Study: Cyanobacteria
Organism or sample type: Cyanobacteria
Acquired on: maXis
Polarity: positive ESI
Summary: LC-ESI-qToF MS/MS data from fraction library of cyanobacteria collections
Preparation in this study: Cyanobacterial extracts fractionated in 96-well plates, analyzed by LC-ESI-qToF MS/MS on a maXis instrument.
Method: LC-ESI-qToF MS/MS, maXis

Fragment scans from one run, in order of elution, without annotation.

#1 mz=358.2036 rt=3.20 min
Peak m/z = 105.071 110.098 112.019 133.107 134.957 149.135 160.115 161.127 194.060 227.149 238.198 249.240 286.183 309.127 338.865 342.138 356.181 358.204
abundance = 8 8 10 9 11 8 11 8 10 15 9 8 40 9 9 8 9 100

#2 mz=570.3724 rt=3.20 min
Peak m/z = 100.113 134.097 180.101 184.153 197.128 254.163 264.127 306.682 312.187 323.137 355.126 362.136 412.757 506.246 547.306 560.813 568.275 570.371
abundance = 16 16 14 9 9 9 9 9 15 9 9 11 9 10 10 10 13 100

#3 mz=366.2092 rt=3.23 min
Peak m/z = 91.053 97.008 125.042 140.054 141.059 149.111 159.076 243.137 304.091 308.206 332.203 339.723 348.197 350.215 351.218 352.228 359.184 366.209
abundance = 18 30 42 20 16 13 14 17 15 24 18 13 29 65 36 35 16 100

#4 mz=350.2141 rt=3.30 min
Peak m/z = 105.073 109.104 119.910 134.055 155.108 165.090 166.068 173.094 181.103 189.083 207.976 292.120 296.812 297.145 307.136 348.074 348.195 350.214
abundance = 12 15 12 9 10 11 9 9 10 9 9 14 10 10 9 10 13 100

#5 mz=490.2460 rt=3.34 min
Peak m/z = 109.066 137.049 140.056 165.156 249.095 270.122 292.155 299.155 337.160 352.229 353.236 354.233 400.215 401.216 451.177 488.264 488.305 488.703
abundance = 16 7 8 7 10 8 11 7 10 100 35 20 65 19 7 9 18 13

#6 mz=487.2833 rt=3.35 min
Peak m/z = 134.105 244.191 249.124 292.160 298.175 320.680 334.228 335.219 352.230 353.231 354.227 355.226 380.180 400.220 457.707 458.316 469.156 471.984
abundance = 6 5 6 6 5 5 9 13 100 24 11 6 5 29 5 5 5 5

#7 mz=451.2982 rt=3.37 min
Peak m/z = 134.029 227.144 241.131 253.142 303.117 334.330 343.354 345.267 352.231 363.148 372.923 373.669 412.381 436.253 440.758 449.218 449.283 451.297
abundance = 3 5 5 4 3 4 4 3 8 4 4 3 4 4 3 5 20 100

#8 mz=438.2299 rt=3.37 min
Peak m/z = 97.008 214.143 236.153 286.180 302.196 348.197 350.211 352.227 365.736 366.212 367.220 368.214 417.746 421.233 422.240 423.250 436.247 438.231
abundance = 12 10 11 15 15 11 16 15 10 14 15 11 11 10 13 10 11 100

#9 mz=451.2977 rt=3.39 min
Peak m/z = 118.085 124.888 129.070 143.133 148.121 175.153 193.158 227.148 253.988 293.697 306.235 324.272 334.216 352.231 405.872 430.263 432.207 451.298
abundance = 10 4 5 4 4 5 6 7 4 5 5 4 4 5 4 4 4 100

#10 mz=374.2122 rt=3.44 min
Peak m/z = 135.107 175.092 177.163 237.087 255.994 292.943 298.938 303.141 313.193 316.059 326.066 332.208 354.953 356.212 359.226 362.674 372.185 374.211
abundance = 9 11 6 7 7 6 6 6 6 6 13 6 6 6 10 6 7 100

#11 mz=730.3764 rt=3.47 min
Peak m/z = 134.095 136.009 187.076 249.171 321.964 368.228 397.189 469.239 471.180 472.240 540.233 571.320 598.871 657.280 659.640 694.449 728.301 730.375
abundance = 10 11 10 8 12 8 9 10 8 17 9 9 9 9 8 11 9 100

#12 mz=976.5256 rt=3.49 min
Peak m/z = 187.084 252.063 423.186 439.105 446.202 469.742 491.788 519.752 623.775 785.477 838.487 853.539 857.441 858.448 862.441 888.986 919.286 976.526
abundance = 7 5 6 6 5 5 6 9 6 6 8 6 8 6 6 7 6 100

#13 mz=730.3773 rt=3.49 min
Peak m/z = 125.075 224.131 256.124 314.226 319.120 355.211 363.194 417.189 426.230 469.222 472.243 485.141 485.265 573.215 660.345 663.920 719.378 730.375
abundance = 9 8 12 7 9 10 8 10 12 9 10 8 8 9 8 8 9 100

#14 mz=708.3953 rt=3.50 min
Peak m/z = 134.096 150.930 187.147 214.995 234.148 262.142 263.144 277.074 277.147 335.219 361.219 397.179 474.178 508.820 520.237 593.334 594.333 642.611
abundance = 12 11 9 8 12 30 8 8 11 8 8 9 8 8 8 100 15 10

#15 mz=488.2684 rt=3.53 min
Peak m/z = 134.093 135.098 137.045 186.114 194.121 272.144 352.230 353.233 354.229 396.717 416.795 453.776 469.299 470.256 485.253 486.172 486.276 488.266
abundance = 7 5 7 12 4 3 100 23 4 4 4 3 4 4 4 4 4 39

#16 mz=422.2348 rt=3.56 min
Peak m/z = 142.037 142.087 193.108 196.173 223.059 287.117 332.213 333.214 339.203 347.148 347.219 350.215 360.664 388.240 389.197 396.242 407.055 422.238
abundance = 8 9 8 9 8 10 14 11 9 15 14 33 8 9 11 9 10 100

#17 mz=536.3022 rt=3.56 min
Peak m/z = 161.081 217.095 261.108 352.230 353.275 355.201 390.420 399.111 407.662 424.239 448.206 458.691 464.285 465.284 499.196 511.360 534.755 536.300
abundance = 14 11 10 15 9 11 11 10 9 11 11 11 72 28 11 11 10 100

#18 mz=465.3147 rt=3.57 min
Peak m/z = 114.134 140.054 201.150 227.146 263.160 265.231 270.132 334.229 352.228 374.204 384.363 411.210 422.229 430.287 457.260 462.233 463.232 465.314
abundance = 9 9 9 10 9 9 10 15 20 9 10 9 11 9 9 8 8 100

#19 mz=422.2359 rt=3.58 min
Peak m/z = 101.046 147.106 173.132 197.135 225.132 266.188 315.045 318.126 332.206 333.202 350.213 351.216 352.211 363.144 388.883 402.199 412.798 422.236
abundance = 1 1 2 2 3 2 1 2 3 2 21 6 1 2 2 2 2 100

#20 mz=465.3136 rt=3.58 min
Peak m/z = 115.065 132.100 135.114 173.157 203.116 221.081 227.147 240.178 333.237 335.222 352.229 353.237 361.024 396.258 408.205 429.358 454.243 465.316
abundance = 4 10 5 4 3 4 7 3 4 4 12 4 4 8 4 4 4 100

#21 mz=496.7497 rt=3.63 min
Peak m/z = 166.084 296.161 301.197 326.156 330.211 346.663 366.692 380.698 381.186 418.723 430.731 434.732 446.156 462.728 482.761 494.221 494.288 496.747
abundance = 14 10 10 10 9 9 9 9 9 9 10 10 9 9 15 11 12 100

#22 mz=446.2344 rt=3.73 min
Peak m/z = 121.103 186.095 191.975 221.084 224.162 256.189 286.180 291.093 325.283 326.206 353.236 355.233 374.218 400.214 404.784 425.262 430.735 446.234
abundance = 6 8 6 6 13 19 11 7 6 6 8 6 8 7 7 8 6 100

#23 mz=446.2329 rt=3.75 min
Peak m/z = 98.060 111.119 171.137 196.170 224.167 243.138 256.185 257.154 275.130 324.186 326.200 355.189 374.210 382.177 400.221 413.178 414.161 446.233
abundance = 2 2 4 2 2 2 5 2 2 3 3 2 13 2 6 2 2 100

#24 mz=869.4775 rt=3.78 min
Peak m/z = 112.122 172.145 241.994 256.183 312.193 313.192 368.271 374.214 424.249 446.234 447.238 448.236 529.787 530.208 539.807 656.390 670.686 845.904
abundance = 5 6 8 6 25 8 6 24 11 100 22 6 5 8 5 5 6 7

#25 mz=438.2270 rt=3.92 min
Peak m/z = 168.030 174.090 177.115 188.098 199.108 208.165 244.173 264.156 280.931 293.062 330.204 351.219 368.224 384.215 388.981 390.344 436.247 438.226
abundance = 4 3 3 4 3 6 3 4 4 4 5 5 9 4 3 4 6 100

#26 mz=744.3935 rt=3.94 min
Peak m/z = 139.112 224.167 225.166 256.191 257.191 275.157 313.147 352.226 464.276 464.772 483.247 492.316 559.341 560.340 596.338 727.951 736.221 744.392
abundance = 4 3 3 36 7 3 6 3 7 3 4 3 4 3 4 3 3 100

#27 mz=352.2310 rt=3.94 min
Peak m/z = 87.023 89.023 117.069 119.083 160.993 171.083 173.070 193.163 206.126 243.163 262.154 264.172 275.315 294.854 307.209 311.185 334.230 352.229
abundance = 5 5 5 6 5 5 5 6 5 5 5 5 7 6 5 5 5 100

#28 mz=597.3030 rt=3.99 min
Peak m/z = 200.165 279.138 367.180 416.215 416.717 458.733 459.224 467.729 500.811 509.772 531.814 532.768 537.493 541.306 581.239 589.810 595.241 597.302
abundance = 18 14 9 25 10 16 11 14 9 10 11 16 10 10 11 12 13 100

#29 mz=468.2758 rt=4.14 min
Peak m/z = 91.053 97.008 109.102 126.052 284.159 295.175 318.197 353.245 360.234 378.242 380.257 396.257 398.282 412.102 448.242 451.264 452.280 468.276
abundance = 7 6 6 6 6 6 6 7 7 19 12 8 6 6 8 8 9 100

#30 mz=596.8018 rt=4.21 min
Peak m/z = 134.094 200.165 279.134 287.147 416.221 416.721 417.216 467.738 486.229 518.257 539.271 539.768 540.269 541.298 542.292 557.260 590.302 596.802
abundance = 6 6 6 4 20 9 5 3 6 3 5 3 3 3 3 4 3 100

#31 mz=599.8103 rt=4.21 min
Peak m/z = 134.096 200.161 279.133 371.681 416.220 416.723 417.223 539.268 539.768 540.276 541.296 557.268 589.813 596.800 597.301 597.801 598.307 599.809
abundance = 7 9 6 5 11 10 8 8 4 5 5 5 7 100 53 42 11 62

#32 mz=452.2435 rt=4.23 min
Peak m/z = 129.030 175.098 177.068 188.108 202.119 209.987 256.239 259.130 260.121 300.233 304.181 330.204 331.204 344.218 345.267 352.230 358.234 452.243
abundance = 3 6 2 4 3 3 3 2 2 4 2 12 3 4 3 4 4 100

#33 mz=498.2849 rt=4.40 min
Peak m/z = 165.125 207.087 226.952 234.145 256.193 324.232 331.987 332.223 342.090 350.713 353.226 360.249 380.902 381.784 391.687 478.278 496.119 498.287
abundance = 12 10 16 9 13 8 8 8 8 8 12 13 9 8 9 8 8 100

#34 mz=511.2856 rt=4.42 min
Peak m/z = 164.093 220.108 253.132 256.190 300.223 313.126 350.147 366.189 398.300 399.203 445.275 453.738 468.651 471.698 475.319 477.243 478.792 511.283
abundance = 10 10 10 14 9 9 9 11 10 9 9 10 9 10 10 10 10 100

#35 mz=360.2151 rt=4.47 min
Peak m/z = 135.052 145.102 148.000 191.146 195.973 230.127 236.098 244.076 251.116 253.114 277.095 309.274 315.186 318.666 341.255 355.167 358.241 360.216
abundance = 7 8 7 7 8 8 7 7 7 8 7 8 7 7 8 9 9 100

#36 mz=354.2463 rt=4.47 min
Peak m/z = 126.036 139.113 140.056 150.044 161.094 175.019 211.148 220.165 220.933 227.151 263.131 273.288 278.863 285.184 317.126 337.244 352.242 354.245
abundance = 8 10 7 12 8 7 7 7 7 13 7 8 7 8 7 8 16 100

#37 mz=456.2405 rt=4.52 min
Peak m/z = 105.069 126.032 154.098 162.129 173.139 226.156 228.165 253.180 277.221 293.114 297.177 334.232 348.815 362.367 384.221 439.338 443.717 456.239
abundance = 11 9 10 10 11 10 12 10 11 12 14 16 13 10 10 12 10 100

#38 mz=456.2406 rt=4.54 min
Peak m/z = 190.108 204.970 214.138 253.140 310.181 311.188 313.144 329.139 339.217 370.191 375.144 378.262 381.306 384.218 385.222 411.243 454.250 456.239
abundance = 6 6 7 7 15 10 8 7 7 9 7 8 6 17 8 7 7 100

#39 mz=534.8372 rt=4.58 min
Peak m/z = 132.110 137.095 139.112 142.089 203.141 245.121 256.190 257.192 270.204 316.227 407.272 417.755 437.230 498.286 510.332 511.321 511.355 531.507
abundance = 11 9 19 9 17 9 100 31 9 9 9 13 10 10 12 9 13 10

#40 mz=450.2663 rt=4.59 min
Peak m/z = 138.043 140.051 225.171 252.174 253.164 336.198 359.735 360.237 360.264 361.237 378.245 378.317 379.247 380.244 381.243 447.252 448.210 450.267
abundance = 1 1 3 1 1 1 1 2 1 1 21 1 6 2 1 1 2 100

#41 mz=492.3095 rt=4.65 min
Peak m/z = 111.115 126.061 139.112 169.131 171.137 197.126 199.142 224.164 242.173 256.189 257.193 294.182 312.691 328.224 373.234 410.759 425.278 427.294
abundance = 8 8 16 6 11 8 6 6 9 100 18 6 11 7 6 6 16 6

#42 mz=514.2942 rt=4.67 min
Peak m/z = 331.052 384.718 390.206 395.712 399.147 415.732 426.234 438.733 455.243 489.235 495.258 495.771 504.293 510.797 511.283 511.785 512.289 514.291
abundance = 7 7 14 7 8 7 8 15 7 7 12 11 8 8 60 56 36 100

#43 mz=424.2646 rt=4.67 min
Peak m/z = 109.065 227.146 280.166 286.182 298.113 298.191 311.178 317.228 325.086 332.223 334.239 335.238 341.185 352.227 353.235 354.243 355.249 422.248
abundance = 29 19 15 17 14 13 14 23 13 14 53 17 14 79 23 100 23 19

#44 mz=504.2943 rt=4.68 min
Peak m/z = 111.114 112.078 139.114 171.139 225.160 256.191 257.195 258.193 365.236 383.224 422.756 434.703 435.209 436.211 477.521 487.293 487.796 492.269
abundance = 12 12 14 17 10 100 20 10 9 8 8 10 8 10 10 21 16 8

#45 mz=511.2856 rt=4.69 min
Peak m/z = 139.112 224.163 256.192 257.196 369.677 389.196 389.695 431.740 432.242 438.728 439.232 439.724 444.761 445.267 454.740 455.244 509.272 511.285
abundance = 3 4 5 3 4 4 7 3 3 3 3 3 2 3 4 4 2 100

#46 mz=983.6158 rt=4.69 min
Peak m/z = 139.111 171.141 195.112 197.130 224.163 256.190 257.193 294.186 308.198 328.221 329.229 425.275 426.278 427.284 439.291 527.325 728.424 983.616
abundance = 5 4 5 4 4 38 4 5 4 5 5 100 32 6 9 3 5 10

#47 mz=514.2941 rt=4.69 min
Peak m/z = 256.193 257.186 341.178 370.178 389.198 390.197 438.731 439.232 439.338 454.741 455.242 455.687 495.271 511.282 511.786 512.288 512.790 514.290
abundance = 6 9 9 5 7 7 6 5 5 5 7 5 8 100 68 36 10 99

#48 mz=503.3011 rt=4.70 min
Peak m/z = 111.113 139.111 171.137 173.089 180.091 195.165 224.164 226.168 256.190 257.188 334.171 437.763 438.759 447.254 452.904 453.238 487.788 488.288
abundance = 13 18 13 8 8 9 17 9 100 16 13 9 10 11 9 9 31 16

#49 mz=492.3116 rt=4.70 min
Peak m/z = 111.118 120.084 139.111 169.130 171.137 224.161 256.190 257.192 294.181 312.691 328.223 352.227 361.218 362.223 401.217 410.749 425.276 426.275
abundance = 6 14 9 7 20 7 100 13 6 7 10 10 9 7 8 8 23 12

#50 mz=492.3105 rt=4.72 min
Peak m/z = 120.080 123.100 139.115 169.133 171.138 197.128 224.164 256.190 257.195 294.179 304.162 328.221 352.225 373.230 402.225 410.751 425.275 490.331
abundance = 8 8 10 11 21 9 10 100 13 8 8 10 7 13 10 11 17 9

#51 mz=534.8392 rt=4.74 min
Peak m/z = 120.079 139.113 171.135 203.138 224.165 225.190 245.131 246.136 256.191 257.193 308.195 417.753 418.269 418.766 433.784 486.309 510.328 532.303
abundance = 10 17 19 12 12 7 7 7 100 20 8 10 10 18 6 8 13 12

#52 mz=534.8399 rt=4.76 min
Peak m/z = 139.111 142.085 171.137 197.128 203.141 224.169 256.191 257.192 258.202 302.147 304.171 308.190 341.229 407.265 417.758 510.331 527.321 532.290
abundance = 8 5 23 6 10 5 100 16 6 6 6 6 5 7 9 13 7 7

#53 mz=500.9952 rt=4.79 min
Peak m/z = 97.065 111.118 169.134 171.137 198.130 206.109 224.163 256.190 257.196 280.214 330.256 356.722 376.881 387.182 477.813 487.292 487.322 487.809
abundance = 10 16 9 25 9 10 12 100 30 9 9 9 11 9 10 17 11 11

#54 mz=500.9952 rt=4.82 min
Peak m/z = 111.118 119.087 121.090 139.112 171.137 204.774 256.190 279.875 329.202 417.763 418.755 439.292 440.300 440.536 447.254 487.291 487.793 498.279
abundance = 13 10 10 18 17 9 100 10 12 15 10 12 11 11 11 11 10 10

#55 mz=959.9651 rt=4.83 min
Peak m/z = 267.212 281.201 336.956 369.177 409.190 438.033 482.230 527.280 595.233 596.141 685.858 700.873 703.711 742.283 742.700 843.474 914.856 959.959
abundance = 10 10 9 10 10 9 10 14 11 9 9 9 9 11 9 10 9 100

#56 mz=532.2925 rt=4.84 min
Peak m/z = 111.115 139.111 167.121 171.137 172.112 195.113 213.163 229.219 256.190 257.194 308.199 417.762 418.272 418.763 498.995 510.329 522.801 532.291
abundance = 6 11 7 14 7 8 5 5 100 13 7 21 11 5 5 15 5 16

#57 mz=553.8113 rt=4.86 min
Peak m/z = 121.101 139.112 171.141 195.007 224.161 228.162 256.191 257.191 327.167 389.193 430.749 433.223 436.722 438.763 495.793 517.232 527.485 553.813
abundance = 6 8 11 7 8 7 10 8 7 6 7 7 11 7 7 8 7 100

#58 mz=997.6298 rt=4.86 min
Peak m/z = 139.111 171.136 195.113 224.168 245.187 254.172 256.190 257.192 308.195 342.241 439.291 440.293 441.294 560.362 617.260 742.444 866.533 997.631
abundance = 7 8 4 6 9 5 36 7 10 8 100 31 7 5 4 7 4 13

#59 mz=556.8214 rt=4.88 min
Peak m/z = 111.119 139.113 171.139 352.666 367.687 387.276 409.210 458.312 479.278 502.304 521.300 537.255 553.810 554.314 554.753 554.816 555.315 556.821
abundance = 9 9 9 14 8 11 7 10 9 8 16 8 62 61 8 33 19 100

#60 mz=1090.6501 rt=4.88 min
Peak m/z = 474.261 510.332 511.342 536.211 560.303 582.141 606.557 650.425 905.614 975.587 1008.693 1019.612 1021.611 1040.085 1040.663 1044.763 1063.899 1090.651
abundance = 3 3 4 4 3 4 6 3 4 3 4 5 3 4 5 5 3 100

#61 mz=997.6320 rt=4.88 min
Peak m/z = 139.111 171.136 245.186 256.190 257.194 308.199 342.238 344.250 437.271 439.289 440.292 441.291 586.361 717.708 742.452 966.626 994.572 997.630
abundance = 5 10 5 45 14 10 14 6 5 100 36 7 6 4 8 5 7 16

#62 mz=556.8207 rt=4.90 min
Peak m/z = 256.194 264.085 296.133 383.712 417.197 432.486 444.271 463.255 486.879 496.806 509.552 521.887 532.317 545.738 553.808 554.311 554.816 556.822
abundance = 22 12 10 10 10 10 10 10 10 10 10 11 12 10 100 61 35 77

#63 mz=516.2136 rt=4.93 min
Peak m/z = 139.113 224.168 291.097 308.194 317.098 325.682 335.109 339.177 341.670 352.696 359.093 370.808 382.212 389.200 453.260 477.234 514.201 514.285
abundance = 81 49 58 56 100 51 69 48 49 47 71 47 51 49 53 72 88 88

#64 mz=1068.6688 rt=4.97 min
Peak m/z = 139.114 171.137 256.188 257.192 308.190 413.277 421.283 510.329 511.332 512.334 527.270 620.712 656.397 688.364 791.295 866.541 952.309 1068.664
abundance = 5 6 32 6 10 10 7 100 57 9 5 5 5 6 6 9 5 20

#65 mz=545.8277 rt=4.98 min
Peak m/z = 171.138 224.164 256.191 256.252 257.192 266.155 409.037 444.762 445.259 462.737 490.799 498.991 501.497 519.026 522.273 526.992 529.819 530.323
abundance = 45 15 100 11 24 14 10 15 13 12 11 23 10 12 11 17 21 17

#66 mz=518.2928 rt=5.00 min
Peak m/z = 256.190 348.180 349.263 366.193 396.710 429.116 461.749 462.252 470.281 480.476 496.246 498.490 502.277 507.496 515.208 516.216 516.715 518.294
abundance = 5 4 4 6 9 4 6 5 4 4 11 6 5 4 8 10 7 100

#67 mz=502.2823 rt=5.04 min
Peak m/z = 139.112 171.140 172.142 224.164 225.168 245.185 256.190 257.195 286.205 308.198 342.243 361.208 417.756 439.288 440.296 456.240 457.247 502.280
abundance = 14 23 8 7 7 7 100 26 8 7 7 7 12 27 14 19 10 7

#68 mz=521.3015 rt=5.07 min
Peak m/z = 139.110 256.189 330.206 338.173 389.194 452.243 452.737 453.257 453.738 462.247 498.497 499.002 507.495 518.293 518.794 519.292 519.789 521.302
abundance = 9 5 9 5 7 6 6 6 5 5 8 5 8 77 38 26 13 100

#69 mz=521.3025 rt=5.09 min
Peak m/z = 396.706 436.751 452.240 452.745 462.251 462.557 480.474 489.481 494.811 498.495 502.790 507.504 511.287 518.292 518.796 519.294 519.791 521.301
abundance = 4 3 7 4 4 3 5 4 3 11 3 8 4 57 53 18 7 100

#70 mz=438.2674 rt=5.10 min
Peak m/z = 93.075 137.038 154.071 181.103 191.147 225.131 227.138 229.149 243.137 244.150 333.169 335.228 351.215 352.231 353.232 359.222 368.219 438.268
abundance = 6 11 5 6 7 16 9 5 25 6 8 9 6 9 7 6 7 100

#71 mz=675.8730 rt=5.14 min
Peak m/z = 134.094 139.113 171.139 216.101 233.119 242.175 256.189 257.193 272.184 596.335 599.862 616.871 617.368 617.870 621.347 621.861 672.402 675.871
abundance = 8 9 13 8 8 6 38 13 12 8 9 9 21 20 8 7 7 100

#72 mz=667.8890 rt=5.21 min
Peak m/z = 134.096 135.101 139.110 171.138 172.139 242.175 256.190 257.194 272.184 560.338 590.329 609.354 610.357 610.860 611.358 611.852 651.874 652.882
abundance = 9 5 8 12 6 18 100 19 7 4 5 6 48 42 16 8 8 6

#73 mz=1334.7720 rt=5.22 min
Peak m/z = 178.113 256.195 413.093 468.246 607.341 686.849 693.887 720.750 834.015 911.325 944.145 1099.013 1099.376 1151.723 1258.580 1311.806 1332.741 1334.775
abundance = 6 5 7 6 5 6 6 6 6 6 7 6 8 5 5 5 12 100

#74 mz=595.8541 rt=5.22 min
Peak m/z = 137.069 164.108 166.047 186.087 256.193 338.695 354.233 376.226 482.243 488.294 488.789 491.298 497.292 500.294 592.845 593.344 593.851 595.853
abundance = 12 21 15 21 15 15 13 14 16 18 18 22 18 14 100 80 86 72
